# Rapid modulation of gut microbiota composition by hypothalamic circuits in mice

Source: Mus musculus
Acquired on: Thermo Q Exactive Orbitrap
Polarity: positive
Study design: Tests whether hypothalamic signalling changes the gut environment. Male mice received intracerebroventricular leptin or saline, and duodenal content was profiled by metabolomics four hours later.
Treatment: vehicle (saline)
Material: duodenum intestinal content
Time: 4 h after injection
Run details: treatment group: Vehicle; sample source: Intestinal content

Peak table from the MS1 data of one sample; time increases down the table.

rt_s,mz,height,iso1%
451,124.052,1.1e5,-
451,103.955,9.8e4,-
451,166.065,9.8e4,-
451,132.066,8.5e4,-
451,263.237,8.4e4,-
451,180.102,7.7e4,-
451,156.077,6.7e4,-
451,150.038,5.6e4,-
451,154.097,3.8e4,-
454,130.159,1.5e6,11
454,144.102,1.4e6,-
454,279.079,9.7e5,-
454,374.253,6.6e5,20
454,122.096,4.8e5,-
454,113.034,3.9e5,-
454,439.290,3.1e5,-
454,131.090,2.8e5,-
454,447.261,2.3e5,-
454,70.065,1.9e5,-
454,168.065,1.3e5,-
454,315.166,1.3e5,-
454,106.052,1.1e5,-
454,123.051,1.0e5,-
454,309.242,9.3e4,-
454,158.117,8.9e4,-
454,212.149,8.7e4,-
454,114.055,7.9e4,-
454,199.181,7.7e4,-
454,140.071,7.5e4,-
454,172.133,6.8e4,-
454,174.112,5.7e4,-
454,125.107,5.2e4,-
454,80.037,4.4e4,-
457,362.209,1.2e6,17
457,118.123,7.2e5,-
457,537.320,6.9e5,-
457,385.342,6.8e5,-
457,549.320,5.8e5,32
457,88.039,4.2e5,-
457,535.304,3.9e5,-
457,141.102,1.6e5,-
457,413.123,1.6e5,-
457,122.060,1.3e5,-
457,227.175,1.1e5,-
457,298.274,8.7e4,-
457,110.060,6.7e4,-
460,304.211,1.5e6,15
460,415.291,1.0e6,19
460,88.076,9.0e5,-
460,464.313,7.7e5,-
460,182.129,7.4e5,-
460,142.026,7.0e5,-
460,350.101,5.5e5,-
460,232.167,2.3e5,-
460,168.077,2.1e5,-
460,115.087,1.7e5,-
460,79.990,1.5e5,-
460,517.330,1.4e5,-
460,81.042,1.2e5,-
460,145.133,1.1e5,-
460,281.247,1.0e5,-
460,143.082,9.7e4,-
460,163.062,8.0e4,-
460,111.020,7.6e4,-
460,330.191,7.6e4,-
460,81.025,6.0e4,-
460,117.066,5.6e4,-
464,146.117,1.0e6,-
464,376.223,9.1e5,-
464,445.248,6.1e5,-
464,160.078,5.4e5,-
464,508.340,4.7e5,-
464,194.048,4.4e5,-
464,348.195,3.6e5,-
464,476.277,3.4e5,-
464,768.553,3.0e5,-
464,459.317,2.9e5,-
464,105.042,2.7e5,-
464,171.149,2.4e5,-
464,302.196,2.4e5,-
464,230.186,2.0e5,-
464,125.071,1.5e5,-
464,187.108,1.4e5,-
464,306.279,1.3e5,-
464,69.045,1.1e5,-
464,432.280,9.3e4,-
464,300.201,9.0e4,-
464,124.087,8.0e4,-
464,126.066,8.0e4,-
464,357.355,6.0e4,-
464,168.123,5.9e4,-
464,279.232,5.5e4,-
467,160.139,1.7e6,-
467,188.128,1.5e6,-
467,160.142,1.4e6,-
467,160.124,1.3e6,-
467,413.275,1.2e6,19
467,83.058,1.1e6,-
467,160.122,1.0e6,-
467,204.123,7.5e5,-
